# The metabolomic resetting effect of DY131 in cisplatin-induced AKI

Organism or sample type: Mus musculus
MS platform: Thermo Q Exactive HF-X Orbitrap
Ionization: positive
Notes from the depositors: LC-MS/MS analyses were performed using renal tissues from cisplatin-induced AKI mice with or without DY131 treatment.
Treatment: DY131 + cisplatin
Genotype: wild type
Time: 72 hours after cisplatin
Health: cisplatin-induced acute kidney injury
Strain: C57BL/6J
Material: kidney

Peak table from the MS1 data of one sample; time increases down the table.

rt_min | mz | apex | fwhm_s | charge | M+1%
9.35 | 229.1 | 1.2e4 | 23 | - | -
9.37 | 236.1 | 6.8e4 | 30 | - | -
9.37 | 213.6 | 2.1e4 | 5 | - | -
9.38 | 279.7 | 2.9e4 | 8 | - | -
9.40 | 433.7 | 1.5e4 | 4 | - | -
9.40 | 294.2 | 1.2e4 | 8 | - | -
9.40 | 220.1 | 6.8e3 | 5 | - | -
9.41 | 228.2 | 5.2e4 | 22 | - | -
9.41 | 145.1 | 1.8e4 | 32 | - | -
9.41 | 230.2 | 1.4e4 | 59 | - | -
9.41 | 259.1 | 1.0e4 | 6 | - | -
9.41 | 214.1 | 8.4e3 | 9 | - | -
9.41 | 290.1 | 6.7e3 | 10 | - | -
9.41 | 304.1 | 5.6e3 | 14 | - | -
9.43 | 72.1 | 1.3e4 | 34 | - | -
9.43 | 264.2 | 1.1e4 | 6 | - | -
9.43 | 376.9 | 7.4e3 | 5 | - | -
9.45 | 373.5 | 1.6e4 | 9 | - | -
9.45 | 433.3 | 1.0e4 | 8 | - | -
9.45 | 297.2 | 9.4e3 | 13 | - | -
9.46 | 225.2 | 8.4e4 | 8 | - | -
9.46 | 202.1 | 2.6e4 | 104 | - | -
9.48 | 209.2 | 7.6e4 | 9 | - | -
9.48 | 177.1 | 2.7e4 | 9 | - | -
9.48 | 279.1 | 1.3e4 | 40 | - | -
9.48 | 264.2 | 8.0e3 | 17 | - | -
9.48 | 192.1 | 7.7e3 | 59 | - | -
9.48 | 537.2 | 7.3e3 | 7 | - | -
9.50 | 237.2 | 7.5e4 | 12 | - | -
9.50 | 326.2 | 3.5e4 | 93 | - | -
9.50 | 476.3 | 1.9e4 | 9 | - | -
9.50 | 300.9 | 1.7e4 | 79 | - | -
9.50 | 276.0 | 9.5e3 | 34 | - | -
9.50 | 255.2 | 6.3e3 | 4 | - | -
9.51 | 211.1 | 2.5e4 | 91 | - | -
9.51 | 340.0 | 1.3e4 | 27 | - | -
9.53 | 408.2 | 2.2e4 | 9 | - | -
9.53 | 610.2 | 8.1e3 | 11 | - | -
9.54 | 74.1 | 5.1e4 | 50 | - | -
9.54 | 244.2 | 1.3e4 | 6 | - | -
